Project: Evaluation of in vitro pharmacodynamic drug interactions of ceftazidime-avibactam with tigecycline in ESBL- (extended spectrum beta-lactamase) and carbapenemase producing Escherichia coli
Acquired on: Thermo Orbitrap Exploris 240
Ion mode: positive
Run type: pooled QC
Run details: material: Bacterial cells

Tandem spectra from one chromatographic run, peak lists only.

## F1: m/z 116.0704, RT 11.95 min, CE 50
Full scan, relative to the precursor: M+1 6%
70.065; 999
116.070; 205

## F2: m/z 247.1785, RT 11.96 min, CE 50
84.081; 999
85.084; 734
230.158; 57
129.102; 41
130.106; 41
148.116; 33
56.049; 31
72.081; 26
147.113; 25
131.090; 20

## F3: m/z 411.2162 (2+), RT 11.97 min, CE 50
127.087; 999
667.352; 679
155.082; 243
171.076; 193
86.060; 174
228.417; 155
143.082; 94
554.304; 93
668.361; 88
312.166; 85

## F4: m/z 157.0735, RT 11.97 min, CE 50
111.075; 999
110.071; 235
84.064; 111
94.048; 90
96.064; 82
83.061; 62
84.057; 26
93.045; 24
95.061; 22
83.056; 22

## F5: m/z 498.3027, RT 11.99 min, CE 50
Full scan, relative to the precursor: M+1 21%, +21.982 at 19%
70.065; 999
288.203; 540
65.932; 493
124.112; 483
101.952; 474
219.104; 420

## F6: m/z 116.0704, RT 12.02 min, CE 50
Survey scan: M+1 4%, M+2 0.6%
70.065; 999
116.071; 207

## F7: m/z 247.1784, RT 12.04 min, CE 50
84.081; 999
85.084; 708
230.158; 63
129.102; 48
56.049; 41
130.106; 40
148.116; 32
72.081; 25
147.112; 25
130.087; 19

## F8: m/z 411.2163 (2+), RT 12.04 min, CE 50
127.087; 999
667.350; 719
228.429; 617
155.081; 285
228.397; 263
86.060; 167
171.077; 142
668.357; 121
143.082; 116
554.297; 93

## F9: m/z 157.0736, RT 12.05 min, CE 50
111.075; 999
110.071; 240
84.064; 122
94.048; 105
96.064; 75
83.061; 74
84.057; 37
83.055; 26
95.060; 16
70.065; 14

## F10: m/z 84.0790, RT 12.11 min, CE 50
84.081; 999
56.049; 227
42.034; 18
41.038; 16

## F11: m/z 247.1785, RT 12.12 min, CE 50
84.081; 999
85.084; 741
230.158; 61
56.049; 42
130.106; 40
129.102; 38
70.065; 31
72.081; 30
148.116; 26
147.113; 24

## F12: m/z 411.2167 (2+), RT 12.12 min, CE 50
228.417; 999
667.352; 647
127.087; 596
155.081; 191
225.519; 163
86.060; 151
291.774; 146
327.442; 131
257.764; 123
306.293; 122

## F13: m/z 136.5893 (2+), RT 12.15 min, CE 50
70.065; 999
228.425; 179
60.055; 146
175.119; 141
116.071; 103
91.054; 84
158.092; 45
71.068; 38
130.098; 30
63.328; 29

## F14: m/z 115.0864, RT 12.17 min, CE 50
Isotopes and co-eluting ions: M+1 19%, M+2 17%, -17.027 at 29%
70.065; 999
115.087; 155
87.074; 59
97.076; 28

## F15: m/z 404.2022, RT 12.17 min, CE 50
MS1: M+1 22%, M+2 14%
84.081; 999
72.081; 545
129.102; 413
70.065; 367

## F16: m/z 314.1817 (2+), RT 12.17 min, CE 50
70.065; 999
139.087; 807
167.081; 554
84.081; 541
86.096; 538
228.415; 438
402.242; 378
197.103; 371
112.087; 335
209.092; 302

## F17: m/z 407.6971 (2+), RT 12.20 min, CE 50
653.337; 999
570.297; 998
153.103; 892
412.660; 712
127.107; 664
165.833; 625
328.557; 622
472.507; 621
122.810; 605
188.504; 570

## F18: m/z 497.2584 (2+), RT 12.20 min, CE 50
228.427; 999
127.087; 320
621.346; 320
171.076; 295
137.732; 265
116.170; 260
140.000; 256

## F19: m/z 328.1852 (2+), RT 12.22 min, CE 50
228.417; 999
70.065; 921
72.081; 462
84.044; 400
388.231; 249
181.097; 186
328.187; 175
115.087; 172
112.087; 151
209.092; 138

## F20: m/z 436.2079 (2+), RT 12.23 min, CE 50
127.087; 999
228.418; 794
570.298; 752
653.337; 407
513.279; 283
155.082; 211
717.338; 198
255.145; 185
181.097; 154
238.121; 148

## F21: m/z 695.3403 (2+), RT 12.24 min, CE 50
228.406; 999
228.438; 333
187.107; 286
197.104; 286
171.077; 186
908.460; 178
936.455; 161
454.234; 150
669.318; 117
818.709; 116

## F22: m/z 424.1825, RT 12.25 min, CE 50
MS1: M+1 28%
110.071; 999
70.065; 552
302.374; 480
57.050; 424
249.130; 402

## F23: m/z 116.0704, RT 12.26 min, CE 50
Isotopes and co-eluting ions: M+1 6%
70.065; 999
116.070; 217

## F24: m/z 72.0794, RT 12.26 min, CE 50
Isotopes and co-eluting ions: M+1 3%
55.054; 999
72.081; 889
57.057; 136
53.039; 19
42.034; 11

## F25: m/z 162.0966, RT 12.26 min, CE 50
115.088; 999
100.077; 143
40.589; 116
45.220; 115
59.623; 111
130.329; 108
48.162; 107
79.467; 103
46.839; 99
133.756; 98

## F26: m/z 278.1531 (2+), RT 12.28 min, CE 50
84.081; 999
228.414; 541
61.011; 280
130.086; 269
104.053; 258
70.065; 199
147.113; 173
83.408; 140
493.278; 129
98.472; 125

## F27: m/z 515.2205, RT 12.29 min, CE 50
70.065; 999
228.434; 605
228.401; 581
155.045; 373
515.219; 229

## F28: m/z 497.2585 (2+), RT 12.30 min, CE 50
228.429; 999
228.399; 331
994.063; 136
145.667; 128
147.664; 124
142.202; 122
343.930; 116
123.969; 113

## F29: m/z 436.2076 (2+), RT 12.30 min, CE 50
228.410; 999
127.086; 702
570.298; 618
653.335; 342
155.082; 320
513.278; 263
717.331; 175
255.143; 159
138.433; 123
96.555; 112

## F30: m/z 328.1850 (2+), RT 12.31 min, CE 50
228.432; 999
228.399; 712
70.065; 495
72.081; 175
84.044; 151
92.721; 116
74.660; 108
79.313; 102
84.910; 98

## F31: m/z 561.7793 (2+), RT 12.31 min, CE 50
228.429; 999
228.398; 359
129.103; 284
187.107; 184
415.317; 146
468.479; 137

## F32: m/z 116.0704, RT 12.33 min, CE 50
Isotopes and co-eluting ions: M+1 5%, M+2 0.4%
70.065; 999
116.071; 194

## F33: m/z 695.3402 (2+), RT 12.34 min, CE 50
228.426; 999
187.107; 693
197.103; 654
454.231; 585
936.460; 401
513.244; 356
171.076; 353
228.395; 298
669.331; 291
300.122; 271

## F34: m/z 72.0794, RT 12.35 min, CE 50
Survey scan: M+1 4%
55.054; 999
72.081; 935
57.057; 159
53.038; 24
56.049; 23
44.049; 12

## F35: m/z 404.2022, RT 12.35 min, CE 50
84.081; 999
72.081; 633
70.065; 274
228.103; 249

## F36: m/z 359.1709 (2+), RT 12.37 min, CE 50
228.418; 999
84.081; 255
113.071; 193
580.280; 140
658.796; 137
106.869; 135
309.491; 133
185.700; 132
137.340; 130
147.169; 126

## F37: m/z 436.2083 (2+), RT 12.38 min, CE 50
228.417; 999
127.087; 328
570.300; 215
234.553; 146
681.995; 145
456.753; 134
653.339; 130
220.108; 117
322.571; 116

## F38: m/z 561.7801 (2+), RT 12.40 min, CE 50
228.422; 999
187.107; 452
129.103; 403
669.330; 385
454.236; 209
471.270; 191
939.739; 183
174.168; 178
641.334; 168
201.596; 167

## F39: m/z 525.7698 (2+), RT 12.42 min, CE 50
228.431; 999
127.087; 526
228.398; 503
896.458; 380
171.076; 186
264.913; 147
113.257; 122
231.652; 120

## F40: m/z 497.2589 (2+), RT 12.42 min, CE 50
228.429; 999
228.383; 500
621.345; 417
127.087; 402
129.103; 348
750.343; 307
301.188; 302
382.746; 291
804.536; 264
497.258; 261

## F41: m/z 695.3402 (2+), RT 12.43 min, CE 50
228.428; 999
187.106; 764
936.452; 533
171.077; 504
454.232; 436
197.103; 396
155.081; 336
357.176; 260
300.121; 234
485.242; 227

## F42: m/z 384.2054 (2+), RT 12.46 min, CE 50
228.431; 999
110.071; 879
228.401; 613
84.081; 589
86.060; 484
99.826; 447
217.587; 434
129.533; 426
90.031; 385
170.981; 383

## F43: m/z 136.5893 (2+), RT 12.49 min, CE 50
70.065; 999
175.119; 122
60.056; 102
71.068; 67
116.071; 65
130.098; 37
158.092; 21
228.430; 20
176.122; 20
112.087; 17

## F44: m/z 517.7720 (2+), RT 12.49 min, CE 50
228.417; 999
706.365; 115
566.267; 106
183.323; 64
164.501; 62
168.991; 57
197.274; 57
169.541; 57
110.072; 56
360.022; 54

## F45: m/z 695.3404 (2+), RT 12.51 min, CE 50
228.433; 999
228.400; 704
171.076; 159
147.162; 123
379.260; 121
818.272; 119
210.330; 103

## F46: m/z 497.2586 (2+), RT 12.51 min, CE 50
228.417; 999
129.102; 218
621.340; 207
127.086; 193
525.243; 180
122.391; 167
361.546; 166
189.817; 165
312.931; 159

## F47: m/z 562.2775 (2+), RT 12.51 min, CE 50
228.402; 999
228.435; 861
127.087; 245
811.412; 244
882.436; 171
141.103; 156
391.237; 149
182.131; 136
354.358; 132

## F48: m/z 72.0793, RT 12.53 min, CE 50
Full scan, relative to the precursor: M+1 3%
55.054; 999
72.081; 902
57.057; 132
44.049; 14
53.039; 14

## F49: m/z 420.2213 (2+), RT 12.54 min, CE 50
228.428; 999
197.104; 934
228.404; 734
609.348; 614
129.972; 565
628.492; 565
370.223; 557
438.279; 497

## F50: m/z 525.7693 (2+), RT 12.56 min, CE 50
228.418; 999
127.087; 183
128.583; 162

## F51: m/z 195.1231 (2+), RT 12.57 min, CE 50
228.408; 999
70.065; 740
86.096; 477
84.044; 445
84.081; 338
109.610; 292
126.870; 288
340.676; 274
69.283; 269
90.590; 255

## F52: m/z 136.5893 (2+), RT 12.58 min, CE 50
70.065; 999
175.119; 146
60.056; 107
116.070; 76
130.098; 36
136.590; 32
71.068; 26
158.092; 25
228.432; 23
91.054; 22

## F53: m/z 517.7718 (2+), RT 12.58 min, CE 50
228.418; 999
706.362; 496
566.268; 458
308.135; 394
244.166; 328
127.087; 307
791.378; 287
129.103; 256
147.113; 252
763.388; 237

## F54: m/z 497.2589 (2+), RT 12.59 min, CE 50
228.417; 999
147.002; 101
218.303; 95
257.268; 94
118.827; 94
737.188; 92
177.444; 81
158.314; 79

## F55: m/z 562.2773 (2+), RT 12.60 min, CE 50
228.428; 999
811.408; 392
882.450; 316
127.087; 304
754.384; 289
228.398; 252
155.082; 202
290.530; 181
232.137; 180
749.617; 180

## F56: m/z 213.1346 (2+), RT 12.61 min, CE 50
110.071; 999
86.096; 282
70.065; 201
83.060; 187
175.119; 177
93.044; 128
228.417; 114
288.204; 99
60.055; 87
116.071; 67

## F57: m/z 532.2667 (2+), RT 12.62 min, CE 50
228.428; 999
722.399; 287
127.086; 240
554.309; 221
155.081; 211
759.561; 170
117.095; 154
312.163; 152
178.355; 149
304.232; 148

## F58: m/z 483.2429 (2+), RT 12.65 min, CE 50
228.423; 999
653.336; 151
127.087; 141
724.385; 99
620.430; 85
225.460; 80
101.908; 78
139.105; 76

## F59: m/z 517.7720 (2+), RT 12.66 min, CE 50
228.418; 999
127.087; 324
129.102; 320
566.268; 303
517.773; 224
639.343; 198
368.202; 183
706.361; 176
308.134; 176
130.086; 166

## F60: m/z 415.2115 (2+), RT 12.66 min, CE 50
228.417; 999
129.102; 161
127.087; 133
102.055; 110
346.145; 104
191.697; 93
613.333; 92
178.805; 90
148.239; 89
167.929; 84

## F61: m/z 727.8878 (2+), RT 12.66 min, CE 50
228.418; 999
727.884; 701
171.076; 273
1267.642; 182
624.051; 121
221.101; 121
172.356; 118
326.154; 118
388.468; 117
307.987; 114

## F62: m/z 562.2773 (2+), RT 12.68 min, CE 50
228.411; 999
127.087; 198
677.947; 136
551.169; 114
165.618; 109

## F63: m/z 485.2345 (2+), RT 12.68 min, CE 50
228.404; 999
228.437; 581
127.087; 308
129.102; 224
344.015; 192
163.496; 173
103.162; 171
688.291; 166
310.021; 165
129.397; 159

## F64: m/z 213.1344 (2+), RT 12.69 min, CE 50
110.071; 999
86.096; 277
83.060; 202
70.065; 200
175.119; 189
288.203; 130
93.045; 127
60.056; 69
116.070; 63
228.408; 47

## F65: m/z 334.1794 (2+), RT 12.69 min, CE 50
127.086; 999
228.417; 818
513.276; 553
86.060; 383
84.081; 344
129.102; 303
130.106; 230
143.082; 156
155.081; 149
175.119; 148

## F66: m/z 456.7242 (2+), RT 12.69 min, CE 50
228.428; 999
187.108; 432
129.103; 355
228.398; 288
127.086; 227
110.071; 191
361.140; 173

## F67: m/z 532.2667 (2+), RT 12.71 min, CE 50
228.425; 999
779.416; 432
127.087; 376
722.389; 323
127.050; 310
143.082; 303
171.077; 272
361.699; 243
554.303; 232
175.120; 230

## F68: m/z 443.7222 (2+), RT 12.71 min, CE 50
228.407; 999
329.195; 571
228.455; 441
419.388; 334
140.082; 275
338.945; 275
143.789; 271
307.518; 262
197.165; 260
135.335; 231

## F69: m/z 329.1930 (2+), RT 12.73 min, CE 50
70.065; 999
228.417; 364
175.119; 270
127.086; 247
329.194; 212
158.092; 97
116.071; 91
115.087; 73
255.145; 69
558.788; 68

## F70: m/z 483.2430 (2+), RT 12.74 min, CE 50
228.418; 999
127.087; 234
653.338; 210
724.375; 162
140.846; 123
562.790; 113
169.097; 111
298.130; 104
110.072; 101
150.268; 96

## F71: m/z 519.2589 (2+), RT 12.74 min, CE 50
228.418; 999
497.268; 145
187.107; 114
636.585; 96
207.054; 91
115.012; 83

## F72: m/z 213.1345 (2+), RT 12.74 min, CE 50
110.071; 999
86.096; 263
83.060; 210
175.119; 199
70.065; 197
93.045; 150
288.203; 108
60.055; 90
111.075; 75
116.071; 68

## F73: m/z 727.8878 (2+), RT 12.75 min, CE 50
228.427; 999
727.890; 328
171.076; 229
634.327; 178
686.269; 153
217.762; 148
275.521; 125

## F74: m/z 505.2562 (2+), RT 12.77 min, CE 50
228.431; 999
134.071; 317
133.815; 208
158.352; 205
228.456; 199

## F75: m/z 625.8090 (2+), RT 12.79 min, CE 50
228.407; 999
228.439; 321
155.082; 267
220.731; 168
858.067; 162
147.110; 158
337.401; 154
339.888; 143
396.200; 130

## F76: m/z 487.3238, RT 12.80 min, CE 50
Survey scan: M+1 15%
70.065; 999
228.420; 560
84.081; 168
72.143; 139
83.345; 138
180.366; 134
243.748; 132

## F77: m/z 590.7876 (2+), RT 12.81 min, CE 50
228.430; 999
228.399; 407
127.087; 181
1155.475; 138
357.014; 123
214.119; 122
484.418; 121
211.094; 119
253.022; 118

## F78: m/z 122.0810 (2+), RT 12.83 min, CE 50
104.071; 999
122.081; 917
56.049; 778
57.033; 432
70.065; 94
228.402; 85
84.081; 67
74.060; 60
69.033; 58
228.434; 58

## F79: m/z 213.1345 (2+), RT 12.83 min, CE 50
110.071; 999
86.096; 263
70.065; 225
83.060; 196
175.119; 177
93.045; 117
288.204; 97
60.055; 82
116.070; 80
156.113; 42

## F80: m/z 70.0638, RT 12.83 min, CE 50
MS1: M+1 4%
70.065; 999
43.054; 10
68.049; 9

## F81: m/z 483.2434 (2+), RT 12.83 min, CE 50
228.408; 999
653.334; 428
724.375; 366
127.087; 343
110.072; 308
923.806; 221
388.230; 210
108.442; 203

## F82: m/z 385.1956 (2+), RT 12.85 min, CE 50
228.417; 999
127.087; 342
84.081; 312
226.152; 170
199.378; 159
278.025; 156
223.957; 155

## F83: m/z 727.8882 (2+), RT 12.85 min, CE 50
228.406; 999
727.893; 915
228.437; 247
392.192; 212
634.322; 210
904.199; 189
171.076; 189
359.065; 189
319.455; 180
340.241; 180

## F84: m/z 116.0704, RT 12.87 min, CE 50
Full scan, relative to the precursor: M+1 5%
70.065; 999
116.071; 209

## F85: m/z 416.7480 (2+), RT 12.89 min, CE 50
173.129; 999
228.402; 785
228.434; 643
129.103; 322
157.110; 299
632.375; 286
128.107; 245
112.087; 225
470.637; 219
127.981; 205

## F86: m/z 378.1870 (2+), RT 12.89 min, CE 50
228.430; 999
217.118; 624
228.398; 473
84.081; 143
401.249; 108
148.398; 102
117.259; 90
407.679; 89
356.199; 84
229.901; 84

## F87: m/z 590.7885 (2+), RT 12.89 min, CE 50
228.418; 999
127.086; 83
141.103; 82
522.933; 63
464.381; 61
155.081; 52
211.684; 51
390.775; 51

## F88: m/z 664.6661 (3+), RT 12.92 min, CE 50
228.406; 999
228.438; 365
650.337; 185
649.673; 161
650.001; 153
975.738; 95
496.260; 93
561.724; 90
313.216; 83
154.234; 82

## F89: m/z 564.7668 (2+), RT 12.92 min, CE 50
228.426; 999
127.087; 233
867.719; 154
155.082; 148

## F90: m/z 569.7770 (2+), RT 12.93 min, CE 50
228.416; 999
127.086; 951
155.081; 421
244.304; 420
253.892; 399
120.439; 391
181.060; 371
409.405; 368

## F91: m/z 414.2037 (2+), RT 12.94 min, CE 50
228.404; 999
228.435; 468
127.086; 424
244.166; 377
301.188; 293
226.154; 280
380.811; 242
232.991; 215
212.194; 193
392.861; 183

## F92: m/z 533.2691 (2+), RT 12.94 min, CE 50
228.417; 999
187.108; 400
612.310; 283
616.400; 227
228.361; 224
313.002; 217
299.130; 186
672.149; 185

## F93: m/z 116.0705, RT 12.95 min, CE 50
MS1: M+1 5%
70.065; 999
116.071; 213

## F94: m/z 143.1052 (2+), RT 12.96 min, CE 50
70.065; 999
228.422; 687
134.592; 642
92.563; 579
78.566; 331
106.561; 324
55.054; 308
65.061; 278
162.542; 266
155.080; 253

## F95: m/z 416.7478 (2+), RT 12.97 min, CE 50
228.421; 999
130.086; 673
486.268; 629
173.130; 613
538.269; 598
205.638; 501

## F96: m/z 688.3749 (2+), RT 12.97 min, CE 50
228.418; 999
603.319; 151
507.787; 103
955.317; 100
504.963; 88
155.084; 88

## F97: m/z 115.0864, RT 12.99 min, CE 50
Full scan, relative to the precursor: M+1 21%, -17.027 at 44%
70.065; 999
115.087; 85
97.076; 37
100.077; 25
65.056; 25

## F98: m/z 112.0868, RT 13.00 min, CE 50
70.065; 999
95.060; 864
112.086; 802
59.074; 130

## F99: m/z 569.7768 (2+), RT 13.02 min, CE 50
228.416; 999
157.361; 466
260.519; 464
782.828; 453
313.504; 422
229.701; 383

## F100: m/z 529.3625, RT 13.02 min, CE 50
228.417; 999
70.065; 65
141.311; 54
61.997; 53
92.628; 45
60.098; 39
